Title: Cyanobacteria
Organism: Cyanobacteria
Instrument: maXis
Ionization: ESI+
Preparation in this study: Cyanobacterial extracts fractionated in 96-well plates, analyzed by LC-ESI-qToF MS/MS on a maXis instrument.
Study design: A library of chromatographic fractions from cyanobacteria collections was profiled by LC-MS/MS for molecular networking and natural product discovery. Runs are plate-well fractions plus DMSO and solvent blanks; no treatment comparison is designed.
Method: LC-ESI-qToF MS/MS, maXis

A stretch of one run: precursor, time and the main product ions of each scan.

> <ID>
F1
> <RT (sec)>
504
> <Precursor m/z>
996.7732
Peak | Peak m/z | rel. int. %
1 | 239.9294 | 10
2 | 277.1314 | 9
3 | 373.8878 | 10
4 | 377.2513 | 10
5 | 383.1069 | 11
6 | 447.8959 | 14
7 | 466.5346 | 100
8 | 467.5380 | 26
9 | 557.2787 | 9
10 | 638.9059 | 9
11 | 699.7037 | 11
12 | 873.3704 | 10
13 | 974.4268 | 10
14 | 996.7764 | 9
END

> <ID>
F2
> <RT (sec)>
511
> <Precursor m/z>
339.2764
Peak | Peak m/z | rel. int. %
1 | 76.0440 | 85
2 | 125.0649 | 79
3 | 128.9476 | 100
4 | 133.0779 | 79
5 | 149.0230 | 74
6 | 204.9541 | 66
7 | 222.8590 | 75
8 | 266.1229 | 67
9 | 287.2721 | 80
10 | 317.2296 | 72
11 | 324.2160 | 69
12 | 331.2422 | 89
13 | 337.1463 | 84
14 | 337.2087 | 87
END

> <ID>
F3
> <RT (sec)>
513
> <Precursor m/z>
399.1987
Peak | Peak m/z | rel. int. %
1 | 156.1357 | 100
2 | 157.1393 | 50
3 | 243.0736 | 54
END

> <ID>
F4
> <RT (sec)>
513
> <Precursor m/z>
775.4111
Peak | Peak m/z | rel. int. %
1 | 399.2100 | 100
2 | 400.2101 | 27
3 | 401.2061 | 14
END

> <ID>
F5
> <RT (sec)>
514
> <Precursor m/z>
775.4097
Peak | Peak m/z | rel. int. %
1 | 226.9430 | 5
2 | 399.2089 | 100
3 | 400.2108 | 27
4 | 401.2025 | 14
5 | 402.2147 | 4
END

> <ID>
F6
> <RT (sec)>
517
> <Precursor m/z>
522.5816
Peak | Peak m/z | rel. int. %
1 | 250.2545 | 35
2 | 329.1761 | 37
3 | 345.1905 | 34
4 | 360.8892 | 37
5 | 388.8781 | 37
6 | 441.2776 | 37
7 | 457.1373 | 34
8 | 468.0405 | 34
9 | 474.2682 | 100
10 | 475.2202 | 48
11 | 482.2578 | 40
12 | 490.2624 | 57
13 | 519.2946 | 46
14 | 520.3097 | 37
END

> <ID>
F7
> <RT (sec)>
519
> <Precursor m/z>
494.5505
Peak | Peak m/z | rel. int. %
1 | 155.1420 | 79
2 | 226.9517 | 73
3 | 231.1201 | 57
4 | 243.2922 | 46
5 | 245.8041 | 49
6 | 249.1481 | 49
7 | 288.9220 | 99
8 | 318.7949 | 52
9 | 357.1716 | 46
10 | 362.9160 | 56
11 | 409.1827 | 58
12 | 425.8813 | 64
13 | 452.2831 | 46
14 | 491.2965 | 100
END

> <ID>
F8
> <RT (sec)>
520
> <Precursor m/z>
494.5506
Peak | Peak m/z | rel. int. %
1 | 220.9377 | 31
2 | 226.9464 | 100
3 | 287.6872 | 32
4 | 288.9194 | 61
5 | 320.9486 | 31
6 | 369.9149 | 39
7 | 395.4102 | 31
8 | 417.4375 | 31
9 | 420.2196 | 39
10 | 451.7881 | 33
11 | 458.1137 | 45
12 | 459.2988 | 37
13 | 463.2487 | 39
14 | 485.3300 | 37
END

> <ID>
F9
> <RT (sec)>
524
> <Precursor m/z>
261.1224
Peak | Peak m/z | rel. int. %
1 | 129.9870 | 68
2 | 130.0823 | 89
3 | 133.9840 | 79
4 | 168.9448 | 58
5 | 185.0918 | 58
6 | 187.0628 | 45
7 | 199.0670 | 71
8 | 207.0393 | 56
9 | 237.0030 | 58
10 | 258.2622 | 56
11 | 259.0721 | 90
12 | 259.1101 | 66
13 | 259.1469 | 100
14 | 259.2799 | 76
END

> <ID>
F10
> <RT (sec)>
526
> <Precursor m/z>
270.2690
Peak | Peak m/z | rel. int. %
1 | 84.0916 | 47
2 | 109.1333 | 57
3 | 123.1158 | 48
4 | 129.9892 | 66
5 | 134.9972 | 53
6 | 137.0889 | 50
7 | 155.0996 | 48
8 | 156.1126 | 44
9 | 162.9680 | 55
10 | 171.1222 | 52
11 | 207.2110 | 58
12 | 217.0875 | 50
13 | 229.2204 | 100
14 | 232.9024 | 55
END

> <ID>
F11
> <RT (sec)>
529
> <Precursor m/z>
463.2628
Peak | Peak m/z | rel. int. %
1 | 127.1510 | 42
2 | 149.1009 | 47
3 | 205.0882 | 36
4 | 242.2862 | 100
5 | 265.2504 | 32
6 | 315.1842 | 31
7 | 322.2481 | 43
8 | 382.1267 | 33
9 | 417.2745 | 35
10 | 419.2820 | 34
11 | 421.2529 | 32
12 | 446.2885 | 32
13 | 460.2649 | 42
14 | 461.2116 | 34
END

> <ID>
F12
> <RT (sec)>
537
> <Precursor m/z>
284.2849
Peak | Peak m/z | rel. int. %
1 | 73.0082 | 76
2 | 123.1097 | 87
3 | 131.1064 | 84
4 | 168.9817 | 100
5 | 169.0153 | 95
6 | 187.8513 | 92
7 | 198.0161 | 77
8 | 198.1842 | 87
9 | 205.0573 | 89
10 | 214.2065 | 73
11 | 215.2244 | 84
12 | 236.7895 | 76
13 | 257.1257 | 82
14 | 261.1565 | 86
END

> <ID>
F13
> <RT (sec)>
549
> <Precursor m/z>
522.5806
Peak | Peak m/z | rel. int. %
1 | 218.1504 | 54
2 | 253.8890 | 61
3 | 270.3105 | 100
4 | 288.9305 | 54
5 | 313.2747 | 58
6 | 320.8570 | 53
7 | 414.8910 | 73
8 | 424.9652 | 49
9 | 453.2747 | 64
10 | 486.4067 | 51
11 | 490.8019 | 56
12 | 502.2935 | 52
13 | 505.4351 | 55
14 | 506.4148 | 58
END

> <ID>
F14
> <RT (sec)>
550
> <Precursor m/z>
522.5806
Peak | Peak m/z | rel. int. %
1 | 196.0317 | 70
2 | 219.0923 | 89
3 | 232.1287 | 85
4 | 244.0440 | 70
5 | 268.3026 | 91
6 | 270.3152 | 100
7 | 283.1944 | 78
8 | 311.7899 | 74
9 | 320.8770 | 70
10 | 338.1532 | 81
11 | 440.9929 | 80
12 | 504.3255 | 87
13 | 511.3946 | 74
14 | 519.8235 | 74
END

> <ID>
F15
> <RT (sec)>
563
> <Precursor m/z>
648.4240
Peak | Peak m/z | rel. int. %
1 | 109.0668 | 81
2 | 158.9541 | 78
3 | 214.0862 | 83
4 | 356.8252 | 83
5 | 356.9192 | 87
6 | 379.9306 | 96
7 | 444.8506 | 89
8 | 515.8600 | 100
9 | 534.3220 | 89
10 | 600.5630 | 76
11 | 611.8686 | 94
12 | 615.6606 | 85
13 | 646.3552 | 78
14 | 646.5040 | 78
END

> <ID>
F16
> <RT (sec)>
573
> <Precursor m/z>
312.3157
Peak | Peak m/z | rel. int. %
1 | 175.9602 | 87
2 | 212.0732 | 70
3 | 243.1341 | 74
4 | 249.9029 | 83
5 | 258.9540 | 77
6 | 310.3090 | 100
END

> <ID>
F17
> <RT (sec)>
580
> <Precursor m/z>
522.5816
Peak | Peak m/z | rel. int. %
1 | 142.1287 | 37
2 | 160.8333 | 38
3 | 170.0514 | 35
4 | 182.0849 | 31
5 | 184.8842 | 35
6 | 250.0663 | 32
7 | 270.3088 | 52
8 | 284.8582 | 34
9 | 315.6963 | 31
10 | 430.0151 | 32
11 | 520.1868 | 44
12 | 520.3412 | 32
13 | 520.4658 | 47
14 | 520.5825 | 100
END

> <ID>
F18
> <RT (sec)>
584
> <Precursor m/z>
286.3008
Peak | Peak m/z | rel. int. %
1 | 98.1033 | 64
2 | 157.0742 | 70
3 | 158.1137 | 61
4 | 163.9123 | 57
5 | 177.1130 | 59
6 | 208.8505 | 64
7 | 220.9324 | 100
8 | 235.2110 | 63
9 | 246.8912 | 54
10 | 248.2410 | 53
11 | 268.2767 | 59
12 | 284.0963 | 57
13 | 284.2920 | 64
14 | 284.3206 | 54
END

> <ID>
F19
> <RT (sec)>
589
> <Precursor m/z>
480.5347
Peak | Peak m/z | rel. int. %
1 | 144.0813 | 73
2 | 148.1061 | 65
3 | 207.1342 | 58
4 | 217.0821 | 58
5 | 242.2931 | 75
6 | 256.2989 | 66
7 | 274.1574 | 56
8 | 283.1981 | 66
9 | 320.0793 | 59
10 | 345.2028 | 66
11 | 395.7272 | 68
12 | 478.0916 | 61
13 | 478.2348 | 100
14 | 478.2901 | 63
END

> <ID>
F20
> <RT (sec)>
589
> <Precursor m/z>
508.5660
Peak | Peak m/z | rel. int. %
1 | 141.1577 | 71
2 | 144.0747 | 100
3 | 210.1096 | 82
4 | 215.0955 | 65
5 | 242.2907 | 71
6 | 254.1401 | 69
7 | 254.2925 | 69
8 | 256.3029 | 69
9 | 303.9155 | 75
10 | 306.2656 | 69
11 | 306.8903 | 74
12 | 492.5551 | 71
13 | 505.8337 | 81
14 | 506.3800 | 69
END

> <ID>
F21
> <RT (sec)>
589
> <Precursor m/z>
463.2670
Peak | Peak m/z | rel. int. %
1 | 90.9788 | 58
2 | 159.9612 | 64
3 | 192.0755 | 68
4 | 214.2643 | 61
5 | 222.1881 | 74
6 | 256.9624 | 65
7 | 271.1404 | 59
8 | 329.2433 | 85
9 | 359.8892 | 59
10 | 362.4424 | 80
11 | 377.2089 | 64
12 | 393.2097 | 100
13 | 452.2708 | 68
14 | 455.2769 | 88
END

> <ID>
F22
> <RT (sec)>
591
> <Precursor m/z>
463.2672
Peak | Peak m/z | rel. int. %
1 | 127.0338 | 55
2 | 226.9516 | 52
3 | 242.2826 | 100
4 | 250.1171 | 46
5 | 308.9014 | 46
6 | 322.8596 | 41
7 | 382.2242 | 65
8 | 389.2096 | 67
9 | 392.2075 | 52
10 | 393.2091 | 79
11 | 443.2329 | 42
12 | 454.2500 | 55
13 | 461.2857 | 60
14 | 461.4903 | 48
END

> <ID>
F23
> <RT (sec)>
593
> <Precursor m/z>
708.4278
Peak | Peak m/z | rel. int. %
1 | 156.1302 | 33
2 | 160.0768 | 27
3 | 216.1415 | 33
4 | 226.9482 | 59
5 | 234.1162 | 24
6 | 282.1436 | 28
7 | 406.2165 | 25
8 | 457.2489 | 24
9 | 493.3109 | 97
10 | 494.3195 | 100
11 | 498.9093 | 27
12 | 519.3265 | 100
13 | 644.0978 | 23
14 | 705.4608 | 36
END

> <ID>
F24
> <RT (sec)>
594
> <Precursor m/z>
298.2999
Peak | Peak m/z | rel. int. %
1 | 183.1364 | 100
2 | 184.8831 | 69
3 | 231.0926 | 82
4 | 241.1823 | 90
5 | 251.1468 | 73
6 | 257.2427 | 76
7 | 259.2771 | 78
8 | 283.1661 | 98
END

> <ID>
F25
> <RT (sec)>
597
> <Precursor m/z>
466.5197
Peak | Peak m/z | rel. int. %
1 | 129.1441 | 48
2 | 156.9269 | 36
3 | 166.0801 | 39
4 | 221.1385 | 34
5 | 242.2769 | 100
6 | 265.9563 | 51
7 | 270.3150 | 33
8 | 278.2984 | 35
9 | 288.1697 | 44
10 | 423.2026 | 41
11 | 447.8319 | 36
12 | 463.2883 | 63
13 | 463.7645 | 33
14 | 464.3011 | 54
END

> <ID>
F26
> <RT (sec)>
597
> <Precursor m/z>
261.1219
Peak | Peak m/z | rel. int. %
1 | 159.1840 | 7
2 | 183.0071 | 7
3 | 183.9858 | 6
4 | 185.1161 | 8
5 | 213.0580 | 4
6 | 259.0687 | 12
7 | 259.1140 | 5
8 | 259.2697 | 9
9 | 261.1258 | 100
END

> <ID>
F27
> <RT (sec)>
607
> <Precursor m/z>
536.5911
Peak | Peak m/z | rel. int. %
1 | 187.0649 | 5
2 | 196.0197 | 5
3 | 226.9801 | 5
4 | 270.3088 | 5
5 | 305.1119 | 6
6 | 399.0657 | 5
7 | 446.9083 | 6
8 | 481.2781 | 5
9 | 492.4948 | 5
10 | 495.2939 | 100
11 | 496.3017 | 49
12 | 497.3101 | 14
13 | 497.3522 | 5
14 | 518.5604 | 6
END

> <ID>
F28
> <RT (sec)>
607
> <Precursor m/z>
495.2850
Peak | Peak m/z | rel. int. %
1 | 189.8603 | 21
2 | 226.9476 | 100
3 | 288.9141 | 27
4 | 303.0644 | 21
5 | 362.9233 | 36
6 | 390.3232 | 21
7 | 397.0368 | 23
8 | 463.2952 | 22
9 | 492.3670 | 22
10 | 492.5462 | 56
11 | 493.1992 | 29
12 | 493.3113 | 38
13 | 493.5439 | 40
14 | 493.7786 | 23
END

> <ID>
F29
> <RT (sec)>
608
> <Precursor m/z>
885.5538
Peak | Peak m/z | rel. int. %
1 | 226.9469 | 7
2 | 413.2643 | 38
3 | 414.2650 | 18
4 | 492.5422 | 7
5 | 494.5621 | 46
6 | 495.2940 | 100
7 | 495.3748 | 6
8 | 495.5647 | 29
9 | 496.2966 | 40
10 | 496.5467 | 9
11 | 497.3032 | 11
12 | 498.9012 | 8
13 | 527.1808 | 7
14 | 560.2449 | 7
END

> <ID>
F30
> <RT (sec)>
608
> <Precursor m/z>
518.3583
Peak | Peak m/z | rel. int. %
1 | 249.0605 | 35
2 | 270.3039 | 29
3 | 305.1283 | 42
4 | 359.9515 | 19
5 | 361.1885 | 40
6 | 362.1852 | 23
7 | 413.2635 | 31
8 | 437.2459 | 19
9 | 473.3187 | 100
10 | 474.3201 | 19
11 | 475.3133 | 21
12 | 485.7865 | 30
13 | 514.8147 | 20
14 | 516.2699 | 26
END

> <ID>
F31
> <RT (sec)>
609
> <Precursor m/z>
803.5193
Peak | Peak m/z | rel. int. %
1 | 226.9476 | 10
2 | 301.1368 | 9
3 | 302.1529 | 6
4 | 360.2164 | 5
5 | 413.2620 | 100
6 | 414.2094 | 4
7 | 414.2650 | 47
8 | 415.2683 | 7
9 | 430.9084 | 4
10 | 455.3069 | 4
END

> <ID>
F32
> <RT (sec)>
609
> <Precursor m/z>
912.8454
Peak | Peak m/z | rel. int. %
1 | 226.9480 | 17
2 | 227.9548 | 9
3 | 242.9253 | 10
4 | 265.9825 | 10
5 | 306.8953 | 10
6 | 328.2630 | 9
7 | 413.2742 | 11
8 | 442.8539 | 9
9 | 460.0868 | 9
10 | 498.9016 | 14
11 | 522.5919 | 100
12 | 523.5967 | 27
13 | 843.2908 | 9
14 | 860.8074 | 12
END

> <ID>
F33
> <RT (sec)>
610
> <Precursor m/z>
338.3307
Peak | Peak m/z | rel. int. %
1 | 109.9498 | 15
2 | 123.1115 | 14
3 | 135.1119 | 38
4 | 177.1654 | 17
5 | 184.1669 | 17
6 | 212.1927 | 20
7 | 226.2102 | 18
8 | 240.2276 | 18
9 | 254.2396 | 14
10 | 268.2555 | 16
11 | 282.2743 | 20
12 | 303.2988 | 68
13 | 321.3116 | 100
14 | 322.3132 | 24
END

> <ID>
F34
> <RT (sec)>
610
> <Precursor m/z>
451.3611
Peak | Peak m/z | rel. int. %
1 | 98.0952 | 47
2 | 226.9568 | 39
3 | 253.0585 | 39
4 | 256.2569 | 39
5 | 287.1534 | 60
6 | 364.1789 | 40
7 | 367.9948 | 40
8 | 381.2583 | 42
9 | 382.3083 | 42
10 | 383.1533 | 41
11 | 392.2454 | 43
12 | 413.2669 | 100
13 | 419.2535 | 46
14 | 449.2943 | 58
END

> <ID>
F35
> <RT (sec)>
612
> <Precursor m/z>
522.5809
Peak | Peak m/z | rel. int. %
1 | 123.1159 | 25
2 | 177.0971 | 25
3 | 215.1623 | 27
4 | 270.3136 | 51
5 | 271.3080 | 45
6 | 312.3174 | 33
7 | 388.8565 | 28
8 | 452.3710 | 35
9 | 482.2021 | 24
10 | 492.5323 | 28
11 | 518.9662 | 32
12 | 520.3616 | 40
13 | 520.5449 | 34
14 | 520.5873 | 100
END

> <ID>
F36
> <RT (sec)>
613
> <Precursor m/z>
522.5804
Peak | Peak m/z | rel. int. %
1 | 184.8837 | 50
2 | 239.9599 | 41
3 | 252.8690 | 51
4 | 268.2863 | 39
5 | 270.3082 | 56
6 | 286.2540 | 38
7 | 288.9374 | 48
8 | 300.0757 | 39
9 | 444.2592 | 46
10 | 485.7882 | 42
11 | 503.2890 | 39
12 | 519.2791 | 55
13 | 520.3574 | 39
14 | 520.5770 | 100
END

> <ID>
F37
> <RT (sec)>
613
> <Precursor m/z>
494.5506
Peak | Peak m/z | rel. int. %
1 | 218.0271 | 33
2 | 226.9512 | 73
3 | 242.2762 | 31
4 | 243.2766 | 33
5 | 258.0640 | 30
6 | 268.2863 | 28
7 | 270.2983 | 31
8 | 284.1732 | 35
9 | 304.9708 | 34
10 | 306.2627 | 30
11 | 358.1990 | 30
12 | 359.9226 | 28
13 | 362.9149 | 62
14 | 492.5507 | 100
END

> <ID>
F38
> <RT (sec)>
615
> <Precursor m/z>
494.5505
Peak | Peak m/z | rel. int. %
1 | 167.1721 | 24
2 | 175.1344 | 21
3 | 226.9469 | 82
4 | 256.2542 | 21
5 | 305.2941 | 22
6 | 335.2350 | 25
7 | 362.9157 | 32
8 | 396.9827 | 23
9 | 428.9960 | 21
10 | 430.9234 | 22
11 | 455.3163 | 34
12 | 463.2739 | 25
13 | 492.5439 | 100
14 | 492.7947 | 23
END

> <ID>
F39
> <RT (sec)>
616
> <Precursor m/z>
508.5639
Peak | Peak m/z | rel. int. %
1 | 196.1130 | 50
2 | 242.8613 | 48
3 | 254.8802 | 44
4 | 262.8992 | 48
5 | 284.2880 | 49
6 | 284.3182 | 45
7 | 306.8913 | 100
8 | 437.2455 | 59
9 | 438.2333 | 48
10 | 453.8557 | 44
11 | 466.3175 | 48
12 | 493.5414 | 69
13 | 506.5059 | 49
14 | 506.5627 | 96
END

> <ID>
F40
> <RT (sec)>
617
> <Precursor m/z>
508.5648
Peak | Peak m/z | rel. int. %
1 | 144.0746 | 71
2 | 215.0903 | 66
3 | 249.1334 | 73
4 | 249.7747 | 66
5 | 254.2765 | 62
6 | 284.3323 | 92
7 | 306.8976 | 100
8 | 437.2389 | 85
9 | 438.2531 | 68
10 | 442.8820 | 62
11 | 498.5692 | 76
12 | 504.8285 | 60
13 | 505.4548 | 60
14 | 506.2785 | 62
END

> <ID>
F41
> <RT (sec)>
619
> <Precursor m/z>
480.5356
Peak | Peak m/z | rel. int. %
1 | 226.2442 | 58
2 | 226.9453 | 58
3 | 254.2828 | 100
4 | 264.8581 | 60
5 | 276.1448 | 54
6 | 308.8905 | 56
7 | 315.9406 | 62
8 | 335.1917 | 56
9 | 360.8714 | 68
10 | 441.1271 | 61
11 | 441.2692 | 85
12 | 477.2697 | 69
13 | 477.9634 | 71
14 | 478.2415 | 87
END

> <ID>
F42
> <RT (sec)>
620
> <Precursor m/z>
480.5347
Peak | Peak m/z | rel. int. %
1 | 158.9688 | 67
2 | 215.0774 | 63
3 | 226.2557 | 67
4 | 242.2834 | 85
5 | 257.2649 | 62
6 | 270.3176 | 72
7 | 386.7618 | 72
8 | 410.8626 | 62
9 | 411.2258 | 62
10 | 440.9590 | 63
11 | 441.3050 | 100
12 | 449.1595 | 68
13 | 477.2447 | 70
14 | 478.2189 | 62
END

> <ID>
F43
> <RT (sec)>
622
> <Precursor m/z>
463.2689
Peak | Peak m/z | rel. int. %
1 | 133.0850 | 34
2 | 201.0635 | 39
3 | 218.0011 | 40
4 | 226.9516 | 100
5 | 256.8477 | 39
6 | 261.0627 | 35
7 | 262.1057 | 35
8 | 310.3197 | 43
9 | 333.1181 | 33
10 | 333.2053 | 37
11 | 377.1917 | 33
12 | 378.1761 | 47
13 | 391.2186 | 38
14 | 461.1268 | 34
END

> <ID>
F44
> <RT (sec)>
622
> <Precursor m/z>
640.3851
Peak | Peak m/z | rel. int. %
1 | 106.9489 | 98
2 | 226.9527 | 84
3 | 232.1201 | 90
4 | 284.8184 | 81
5 | 296.9057 | 75
6 | 361.1706 | 81
7 | 393.2053 | 90
8 | 434.3107 | 72
9 | 494.5761 | 86
10 | 504.9122 | 79
11 | 569.3046 | 100
12 | 570.3183 | 100
13 | 620.6711 | 79
14 | 637.6896 | 97
END

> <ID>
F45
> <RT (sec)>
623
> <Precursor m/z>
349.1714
Peak | Peak m/z | rel. int. %
1 | 149.0256 | 47
2 | 160.1350 | 49
3 | 178.8818 | 56
4 | 184.8783 | 36
5 | 214.1158 | 34
6 | 241.0253 | 36
7 | 265.9706 | 36
8 | 269.8409 | 33
9 | 270.2202 | 44
10 | 282.1341 | 41
11 | 347.1212 | 37
12 | 347.1637 | 100
13 | 347.2463 | 28
14 | 347.3643 | 32
END

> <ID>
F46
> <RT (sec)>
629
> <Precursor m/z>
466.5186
Peak | Peak m/z | rel. int. %
1 | 127.0314 | 49
2 | 182.0421 | 54
3 | 201.1270 | 49
4 | 264.1040 | 54
5 | 265.9636 | 90
6 | 420.2948 | 100
7 | 427.2829 | 65
8 | 431.7714 | 69
9 | 463.1332 | 65
10 | 463.2771 | 77
11 | 464.2591 | 53
12 | 464.2901 | 67
13 | 464.3018 | 65
14 | 464.7766 | 91
END

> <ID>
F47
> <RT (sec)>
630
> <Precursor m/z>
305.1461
Peak | Peak m/z | rel. int. %
1 | 97.9006 | 43
2 | 107.9621 | 41
3 | 166.9798 | 34
4 | 216.9008 | 33
5 | 236.9396 | 40
6 | 303.0991 | 100
7 | 303.1510 | 46
END

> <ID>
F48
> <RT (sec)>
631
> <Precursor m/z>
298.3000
Peak | Peak m/z | rel. int. %
1 | 104.0563 | 68
2 | 142.1173 | 81
3 | 184.8900 | 92
4 | 234.9065 | 69
5 | 239.1475 | 76
6 | 250.1552 | 83
7 | 252.8731 | 100
8 | 257.2885 | 83
9 | 258.2624 | 68
10 | 261.2272 | 81
11 | 283.1585 | 69
END

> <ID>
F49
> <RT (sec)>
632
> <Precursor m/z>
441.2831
Peak | Peak m/z | rel. int. %
1 | 226.9485 | 100
2 | 238.9042 | 50
3 | 275.1143 | 44
4 | 315.1562 | 53
5 | 335.1595 | 44
6 | 341.1878 | 59
7 | 376.9466 | 49
8 | 404.7427 | 53
9 | 407.2131 | 47
10 | 438.2352 | 73
11 | 438.2947 | 97
12 | 439.2379 | 46
13 | 439.2812 | 84
14 | 439.4991 | 63
END

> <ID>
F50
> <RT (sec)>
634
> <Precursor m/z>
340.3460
Peak | Peak m/z | rel. int. %
1 | 100.0790 | 88
2 | 200.8607 | 80
3 | 240.2322 | 100
4 | 259.1276 | 98
5 | 275.8744 | 82
6 | 297.1017 | 98
END

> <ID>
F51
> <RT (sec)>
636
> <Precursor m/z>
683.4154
Peak | Peak m/z | rel. int. %
1 | 184.8945 | 55
2 | 200.9448 | 58
3 | 242.9293 | 66
4 | 252.8820 | 100
5 | 258.1538 | 70
6 | 265.9522 | 65
7 | 266.9614 | 57
8 | 285.7999 | 57
9 | 367.2021 | 57
10 | 388.8480 | 61
11 | 419.2207 | 62
12 | 487.3079 | 57
13 | 622.5109 | 68
14 | 669.3664 | 56
END

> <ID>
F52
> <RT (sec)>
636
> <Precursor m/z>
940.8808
Peak | Peak m/z | rel. int. %
1 | 158.9668 | 7
2 | 226.9507 | 23
3 | 265.9660 | 15
4 | 368.0111 | 7
5 | 430.9062 | 15
6 | 480.5737 | 7
7 | 492.5285 | 7
8 | 494.5551 | 10
9 | 522.5943 | 100
10 | 523.5989 | 54
11 | 524.5924 | 13
12 | 566.8882 | 8
13 | 634.8787 | 9
14 | 770.8552 | 7
END

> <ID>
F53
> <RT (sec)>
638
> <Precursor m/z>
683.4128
Peak | Peak m/z | rel. int. %
1 | 226.9474 | 60
2 | 233.0978 | 59
3 | 238.9104 | 54
4 | 252.8742 | 50
5 | 265.9522 | 100
6 | 310.1973 | 50
7 | 310.2744 | 54
8 | 379.1332 | 49
9 | 400.9635 | 51
10 | 429.0798 | 54
11 | 434.7842 | 51
12 | 470.9151 | 46
13 | 494.5634 | 62
14 | 613.3281 | 64
END

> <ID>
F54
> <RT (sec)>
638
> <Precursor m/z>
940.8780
Peak | Peak m/z | rel. int. %
1 | 226.9490 | 25
2 | 362.9217 | 9
3 | 430.9205 | 17
4 | 476.9598 | 7
5 | 498.8826 | 8
6 | 498.9152 | 13
7 | 521.5919 | 9
8 | 522.5942 | 100
9 | 523.6018 | 41
10 | 524.5865 | 8
11 | 566.9038 | 7
12 | 575.3923 | 7
13 | 811.5156 | 7
14 | 877.7361 | 8
END

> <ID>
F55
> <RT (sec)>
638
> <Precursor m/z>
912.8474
Peak | Peak m/z | rel. int. %
1 | 226.9493 | 22
2 | 253.1072 | 10
3 | 357.0784 | 8
4 | 362.9214 | 15
5 | 371.1546 | 12
6 | 443.1117 | 8
7 | 481.5542 | 9
8 | 492.5534 | 12
9 | 494.5630 | 100
10 | 495.5066 | 8
11 | 495.5645 | 62
12 | 495.8035 | 13
13 | 496.5719 | 16
14 | 638.8216 | 8
END

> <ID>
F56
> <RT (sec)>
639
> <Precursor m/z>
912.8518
Peak | Peak m/z | rel. int. %
1 | 226.9479 | 17
2 | 430.9189 | 5
3 | 441.2909 | 5
4 | 489.8619 | 4
5 | 493.5426 | 6
6 | 494.5605 | 100
7 | 495.5606 | 50
8 | 496.5678 | 6
9 | 550.7551 | 4
10 | 594.6789 | 5
11 | 798.5952 | 5
12 | 889.9203 | 5
13 | 910.6912 | 5
14 | 911.1477 | 5
END

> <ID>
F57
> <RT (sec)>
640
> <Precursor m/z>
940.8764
Peak | Peak m/z | rel. int. %
1 | 226.9470 | 25
2 | 227.9539 | 6
3 | 294.9280 | 6
4 | 320.8654 | 6
5 | 362.9223 | 9
6 | 430.9126 | 9
7 | 494.5648 | 20
8 | 498.9000 | 6
9 | 522.5911 | 100
10 | 523.5978 | 60
11 | 524.5898 | 16
12 | 634.8601 | 8
13 | 702.9372 | 6
14 | 838.8685 | 7
END

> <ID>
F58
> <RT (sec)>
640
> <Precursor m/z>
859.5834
Peak | Peak m/z | rel. int. %
1 | 438.5003 | 8
2 | 441.2949 | 100
3 | 442.2995 | 26
4 | 443.3027 | 7
END

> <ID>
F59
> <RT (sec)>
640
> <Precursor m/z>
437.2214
Peak | Peak m/z | rel. int. %
1 | 184.8841 | 100
2 | 226.9512 | 63
3 | 252.8639 | 99
4 | 282.8295 | 63
5 | 289.7569 | 55
6 | 301.1317 | 85
7 | 320.8560 | 69
8 | 320.9128 | 72
9 | 344.7958 | 60
10 | 357.9016 | 57
11 | 434.1732 | 52
12 | 434.2022 | 64
13 | 435.2135 | 87
14 | 435.2708 | 51
END

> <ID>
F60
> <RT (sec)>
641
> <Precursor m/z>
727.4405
Peak | Peak m/z | rel. int. %
1 | 90.9730 | 40
2 | 158.9657 | 77
3 | 226.9447 | 100
4 | 252.8676 | 77
5 | 253.8809 | 54
6 | 284.8482 | 40
7 | 311.2533 | 43
8 | 320.8655 | 43
9 | 456.8368 | 59
10 | 524.8099 | 67
11 | 541.8065 | 46
12 | 594.8168 | 40
13 | 595.8666 | 41
14 | 725.4320 | 50
END

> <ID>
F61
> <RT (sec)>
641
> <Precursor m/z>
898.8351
Peak | Peak m/z | rel. int. %
1 | 164.9203 | 8
2 | 226.9466 | 38
3 | 307.2623 | 8
4 | 374.8734 | 8
5 | 441.2815 | 12
6 | 479.3000 | 9
7 | 480.5444 | 100
8 | 481.5583 | 19
9 | 482.5242 | 11
10 | 482.5524 | 14
11 | 483.5361 | 14
12 | 494.5612 | 28
13 | 727.4401 | 11
14 | 894.6858 | 13
END

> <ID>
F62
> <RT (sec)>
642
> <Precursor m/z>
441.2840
Peak | Peak m/z | rel. int. %
1 | 204.9863 | 10
2 | 209.0097 | 11
3 | 223.0561 | 13
4 | 226.9534 | 15
5 | 242.2947 | 11
6 | 243.2995 | 13
7 | 254.1411 | 13
8 | 297.0953 | 15
9 | 315.1547 | 17
10 | 438.2365 | 26
11 | 438.4450 | 12
12 | 438.5038 | 100
13 | 439.2285 | 15
14 | 439.5031 | 78
END

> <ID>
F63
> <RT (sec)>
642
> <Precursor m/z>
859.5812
Peak | Peak m/z | rel. int. %
1 | 158.9574 | 4
2 | 226.9499 | 6
3 | 438.5015 | 8
4 | 439.5005 | 7
5 | 441.2973 | 100
6 | 442.3012 | 36
END

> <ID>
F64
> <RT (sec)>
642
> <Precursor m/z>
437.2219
Peak | Peak m/z | rel. int. %
1 | 142.1246 | 42
2 | 173.1104 | 38
3 | 175.0353 | 37
4 | 184.8917 | 100
5 | 185.8844 | 38
6 | 252.8831 | 40
7 | 267.1739 | 38
8 | 300.9709 | 37
9 | 301.1736 | 38
10 | 320.8611 | 42
11 | 434.1918 | 41
12 | 434.3411 | 53
13 | 435.2126 | 30
14 | 435.2812 | 32
END

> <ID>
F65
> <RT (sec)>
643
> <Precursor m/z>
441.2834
Peak | Peak m/z | rel. int. %
1 | 174.9869 | 10
2 | 261.1810 | 8
3 | 275.1096 | 7
4 | 293.2090 | 7
5 | 304.9705 | 8
6 | 315.1512 | 8
7 | 316.1594 | 8
8 | 356.1712 | 8
9 | 437.7925 | 8
10 | 438.2273 | 14
11 | 438.4997 | 100
12 | 439.2476 | 13
13 | 439.2888 | 8
14 | 439.5009 | 77
END

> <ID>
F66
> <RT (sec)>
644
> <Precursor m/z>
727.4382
Peak | Peak m/z | rel. int. %
1 | 122.0932 | 64
2 | 216.9262 | 65
3 | 226.9989 | 48
4 | 230.9413 | 51
5 | 252.8771 | 62
6 | 253.8794 | 60
7 | 320.8556 | 100
8 | 430.9933 | 47
9 | 447.8867 | 47
10 | 517.3121 | 49
11 | 591.9023 | 52
12 | 657.3610 | 61
13 | 694.4316 | 49
14 | 706.4471 | 59
END

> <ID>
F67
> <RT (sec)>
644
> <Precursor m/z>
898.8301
Peak | Peak m/z | rel. int. %
1 | 162.0090 | 10
2 | 206.0894 | 9
3 | 226.9532 | 29
4 | 269.0364 | 11
5 | 311.9162 | 10
6 | 352.8135 | 10
7 | 361.2339 | 10
8 | 421.0067 | 12
9 | 441.3060 | 13
10 | 480.5466 | 100
11 | 481.5467 | 40
12 | 482.5196 | 11
13 | 482.5499 | 18
14 | 494.5489 | 11
END

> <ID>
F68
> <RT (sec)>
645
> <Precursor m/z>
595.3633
Peak | Peak m/z | rel. int. %
1 | 147.9849 | 30
2 | 226.9508 | 100
3 | 256.9516 | 27
4 | 336.9211 | 26
5 | 362.9283 | 61
6 | 430.9279 | 27
7 | 456.8434 | 42
8 | 458.0923 | 30
9 | 471.2813 | 27
10 | 525.2819 | 41
11 | 526.2893 | 34
12 | 551.2712 | 31
13 | 562.8746 | 29
14 | 593.3724 | 34
END

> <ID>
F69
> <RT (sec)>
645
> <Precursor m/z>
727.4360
Peak | Peak m/z | rel. int. %
1 | 127.8853 | 74
2 | 158.9570 | 98
3 | 183.0236 | 59
4 | 184.8835 | 94
5 | 216.9324 | 72
6 | 226.9481 | 100
7 | 252.8741 | 99
8 | 307.1891 | 61
9 | 378.8456 | 59
10 | 516.3400 | 63
11 | 524.6225 | 73
12 | 592.8115 | 99
13 | 685.4113 | 62
14 | 725.4371 | 68
END

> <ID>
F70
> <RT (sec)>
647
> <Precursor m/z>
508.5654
Peak | Peak m/z | rel. int. %
1 | 213.1093 | 16
2 | 234.0375 | 21
3 | 240.2349 | 16
4 | 256.2960 | 16
5 | 268.2901 | 15
6 | 304.9749 | 15
7 | 306.8856 | 18
8 | 371.2296 | 16
9 | 417.2427 | 19
10 | 437.2330 | 20
11 | 441.2928 | 100
12 | 442.2926 | 35
13 | 505.3252 | 17
14 | 506.5591 | 34
END

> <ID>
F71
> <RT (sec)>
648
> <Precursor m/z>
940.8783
Peak | Peak m/z | rel. int. %
1 | 158.9617 | 9
2 | 226.9481 | 25
3 | 228.9590 | 8
4 | 265.9604 | 25
5 | 298.9567 | 8
6 | 441.2936 | 9
7 | 494.5591 | 10
8 | 495.5611 | 14
9 | 508.5846 | 9
10 | 520.4691 | 16
11 | 522.5954 | 100
12 | 523.6001 | 48
13 | 524.6051 | 18
14 | 702.8696 | 11
END

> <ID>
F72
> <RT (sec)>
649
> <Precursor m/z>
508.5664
Peak | Peak m/z | rel. int. %
1 | 226.9498 | 20
2 | 256.3002 | 21
3 | 257.3043 | 16
4 | 265.9636 | 15
5 | 366.2754 | 17
6 | 437.2190 | 38
7 | 437.2469 | 25
8 | 441.2925 | 100
9 | 442.2976 | 19
10 | 444.8509 | 20
11 | 456.8254 | 15
12 | 459.2232 | 18
13 | 505.4570 | 16
14 | 506.5638 | 37
END

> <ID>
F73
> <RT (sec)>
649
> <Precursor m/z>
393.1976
Peak | Peak m/z | rel. int. %
1 | 130.1618 | 54
2 | 149.0229 | 37
3 | 158.9624 | 87
4 | 174.0956 | 36
5 | 200.0314 | 37
6 | 211.1463 | 39
7 | 226.9498 | 100
8 | 254.8637 | 35
9 | 259.1266 | 35
10 | 299.2625 | 59
11 | 325.0944 | 36
12 | 376.3357 | 39
13 | 377.3166 | 36
14 | 391.1801 | 66
END

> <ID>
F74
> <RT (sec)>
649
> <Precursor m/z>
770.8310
Peak | Peak m/z | rel. int. %
1 | 129.9870 | 24
2 | 158.9610 | 67
3 | 226.9478 | 100
4 | 362.9250 | 22
5 | 430.9165 | 42
6 | 442.3063 | 23
7 | 498.8911 | 81
8 | 499.8897 | 20
9 | 566.8831 | 80
10 | 567.5067 | 23
11 | 567.8972 | 23
12 | 634.8760 | 30
13 | 701.4077 | 29
14 | 702.8539 | 31
END

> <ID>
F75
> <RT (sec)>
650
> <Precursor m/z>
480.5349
Peak | Peak m/z | rel. int. %
1 | 141.1219 | 6
2 | 189.1075 | 7
3 | 239.0696 | 7
4 | 256.2966 | 9
5 | 270.3146 | 7
6 | 348.1632 | 7
7 | 441.2941 | 100
8 | 442.2870 | 30
9 | 450.1728 | 7
10 | 462.4358 | 7
11 | 474.3016 | 8
12 | 477.3119 | 10
13 | 478.3049 | 9
14 | 478.5255 | 7
END

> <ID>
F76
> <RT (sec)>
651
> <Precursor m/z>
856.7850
Peak | Peak m/z | rel. int. %
1 | 226.9477 | 21
2 | 270.9813 | 7
3 | 315.1552 | 12
4 | 362.9294 | 20
5 | 430.9084 | 15
6 | 438.4981 | 64
7 | 439.5069 | 19
8 | 440.5038 | 8
9 | 441.2916 | 100
10 | 442.3001 | 37
11 | 494.5601 | 12
12 | 635.1624 | 7
13 | 853.5846 | 10
14 | 854.5896 | 12
END

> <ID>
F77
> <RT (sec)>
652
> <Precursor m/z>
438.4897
Peak | Peak m/z | rel. int. %
1 | 129.9871 | 64
2 | 140.9920 | 59
3 | 178.1051 | 89
4 | 193.0945 | 83
5 | 214.2481 | 63
6 | 243.9476 | 59
7 | 287.1471 | 60
8 | 321.8673 | 67
9 | 339.1606 | 63
10 | 371.1599 | 100
11 | 380.7888 | 64
12 | 404.2373 | 61
13 | 410.9519 | 68
14 | 419.8236 | 69
END

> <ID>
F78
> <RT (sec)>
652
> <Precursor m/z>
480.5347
Peak | Peak m/z | rel. int. %
1 | 137.1287 | 22
2 | 166.9690 | 16
3 | 226.9441 | 27
4 | 228.2619 | 33
5 | 242.2847 | 28
6 | 257.3052 | 20
7 | 296.1683 | 17
8 | 297.0595 | 19
9 | 407.7424 | 16
10 | 409.1463 | 19
11 | 411.2344 | 19
12 | 441.2934 | 100
13 | 478.2289 | 20
14 | 478.2690 | 18
END

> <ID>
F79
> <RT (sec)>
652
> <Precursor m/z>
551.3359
Peak | Peak m/z | rel. int. %
1 | 238.1290 | 76
2 | 255.2955 | 74
3 | 265.1755 | 61
4 | 272.3015 | 58
5 | 345.2024 | 75
6 | 401.2614 | 60
7 | 420.7744 | 63
8 | 421.2155 | 64
9 | 464.4916 | 63
10 | 481.2550 | 100
11 | 483.2480 | 61
12 | 483.2823 | 65
13 | 548.8528 | 67
14 | 549.3673 | 70
END

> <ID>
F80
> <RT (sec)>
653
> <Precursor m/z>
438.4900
Peak | Peak m/z | rel. int. %
1 | 200.9760 | 48
2 | 215.2474 | 43
3 | 242.2804 | 100
4 | 301.0943 | 46
5 | 312.3286 | 45
6 | 315.1567 | 44
7 | 321.8589 | 63
8 | 332.8639 | 55
9 | 359.9612 | 49
10 | 369.0869 | 50
11 | 371.1617 | 59
12 | 402.7907 | 51
13 | 406.1973 | 55
14 | 436.1836 | 44
END

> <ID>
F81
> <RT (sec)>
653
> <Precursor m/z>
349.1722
Peak | Peak m/z | rel. int. %
1 | 129.9919 | 81
2 | 151.0981 | 65
3 | 226.9606 | 87
4 | 233.7666 | 60
5 | 237.1139 | 100
6 | 239.8710 | 63
7 | 249.0919 | 76
8 | 343.3897 | 60
9 | 347.1684 | 52
10 | 347.2598 | 82
END

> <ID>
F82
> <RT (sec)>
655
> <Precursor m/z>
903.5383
Peak | Peak m/z | rel. int. %
1 | 226.9508 | 100
2 | 265.9534 | 29
3 | 362.9201 | 60
4 | 430.9158 | 29
5 | 473.2418 | 25
6 | 498.8864 | 26
7 | 575.2735 | 41
8 | 576.2570 | 32
9 | 634.8654 | 33
10 | 661.2983 | 68
11 | 662.3005 | 57
12 | 702.8524 | 41
13 | 770.8453 | 41
14 | 872.5424 | 26
END

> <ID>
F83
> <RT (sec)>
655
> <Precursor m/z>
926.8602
Peak | Peak m/z | rel. int. %
1 | 158.9716 | 10
2 | 226.9483 | 25
3 | 242.2785 | 11
4 | 294.9337 | 15
5 | 362.9191 | 14
6 | 469.9349 | 14
7 | 472.9136 | 10
8 | 494.5637 | 100
9 | 495.5676 | 58
10 | 496.5743 | 12
11 | 508.5771 | 36
12 | 509.6599 | 14
13 | 583.4218 | 10
14 | 861.5448 | 10
END

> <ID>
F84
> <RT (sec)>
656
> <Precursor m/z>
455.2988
Peak | Peak m/z | rel. int. %
1 | 158.9734 | 33
2 | 175.0182 | 44
3 | 184.8871 | 74
4 | 193.0726 | 33
5 | 271.8947 | 33
6 | 320.8679 | 37
7 | 339.7000 | 35
8 | 369.1729 | 40
9 | 385.0268 | 38
10 | 385.1804 | 32
11 | 387.1700 | 35
12 | 452.4937 | 49
13 | 453.1940 | 40
14 | 453.2362 | 100
END

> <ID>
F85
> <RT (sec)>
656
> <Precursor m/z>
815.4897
Peak | Peak m/z | rel. int. %
1 | 158.9666 | 100
2 | 226.9460 | 89
3 | 268.8510 | 48
4 | 362.9217 | 55
5 | 379.2567 | 47
6 | 393.2801 | 53
7 | 442.2861 | 48
8 | 453.7959 | 48
9 | 566.8723 | 46
10 | 583.8812 | 61
11 | 609.9120 | 51
12 | 679.7986 | 56
13 | 703.9276 | 54
14 | 812.5657 | 55
END

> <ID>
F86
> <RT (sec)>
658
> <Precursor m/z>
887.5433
Peak | Peak m/z | rel. int. %
1 | 158.9588 | 44
2 | 226.9473 | 33
3 | 311.9240 | 31
4 | 455.3102 | 100
5 | 495.5636 | 22
6 | 517.2545 | 24
7 | 534.2822 | 22
8 | 575.2658 | 27
9 | 577.2647 | 27
10 | 593.2739 | 36
11 | 827.5547 | 49
12 | 828.5620 | 52
13 | 829.5626 | 41
14 | 855.5558 | 30
END

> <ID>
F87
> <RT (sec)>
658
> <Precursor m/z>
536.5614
Peak | Peak m/z | rel. int. %
1 | 174.0775 | 58
2 | 199.0955 | 62
3 | 230.9328 | 57
4 | 256.2610 | 60
5 | 265.9642 | 100
6 | 282.3141 | 93
7 | 285.2991 | 60
8 | 316.8011 | 58
9 | 400.8953 | 60
10 | 418.2515 | 65
11 | 456.3236 | 80
12 | 489.2829 | 64
13 | 489.3270 | 64
14 | 499.3636 | 59
END

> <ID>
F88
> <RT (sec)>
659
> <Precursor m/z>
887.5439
Peak | Peak m/z | rel. int. %
1 | 158.9593 | 14
2 | 226.9496 | 41
3 | 329.1611 | 14
4 | 430.9157 | 15
5 | 455.3082 | 100
6 | 456.3151 | 36
7 | 461.2313 | 15
8 | 515.2444 | 17
9 | 534.2613 | 14
10 | 575.2582 | 20
11 | 593.2739 | 18
12 | 815.5123 | 18
13 | 827.5495 | 30
14 | 828.5612 | 24
END

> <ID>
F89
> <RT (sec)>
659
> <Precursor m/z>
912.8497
Peak | Peak m/z | rel. int. %
1 | 218.9279 | 5
2 | 226.9445 | 7
3 | 339.0696 | 5
4 | 430.9094 | 5
5 | 441.2907 | 5
6 | 480.5493 | 14
7 | 481.5541 | 8
8 | 494.5638 | 100
9 | 495.5665 | 36
10 | 496.5698 | 8
11 | 503.2500 | 7
12 | 567.8731 | 5
13 | 909.5545 | 10
14 | 910.5716 | 14
END

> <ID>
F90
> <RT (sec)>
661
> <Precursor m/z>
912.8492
Peak | Peak m/z | rel. int. %
1 | 226.9475 | 9
2 | 362.9303 | 7
3 | 480.5486 | 19
4 | 481.5533 | 9
5 | 494.5677 | 100
6 | 495.5706 | 48
7 | 496.5748 | 14
8 | 497.5916 | 5
9 | 539.2447 | 6
10 | 566.9087 | 7
11 | 731.7650 | 6
12 | 774.7302 | 5
13 | 909.5439 | 9
14 | 910.5499 | 6
END

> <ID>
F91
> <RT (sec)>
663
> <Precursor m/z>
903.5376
Peak | Peak m/z | rel. int. %
1 | 226.9497 | 23
2 | 459.2119 | 16
3 | 473.2303 | 12
4 | 487.2471 | 14
5 | 515.2417 | 29
6 | 516.2448 | 11
7 | 547.2685 | 12
8 | 575.2635 | 75
9 | 576.2673 | 24
10 | 634.8761 | 14
11 | 661.3008 | 100
12 | 662.2986 | 39
13 | 663.3057 | 10
14 | 871.5405 | 11
END
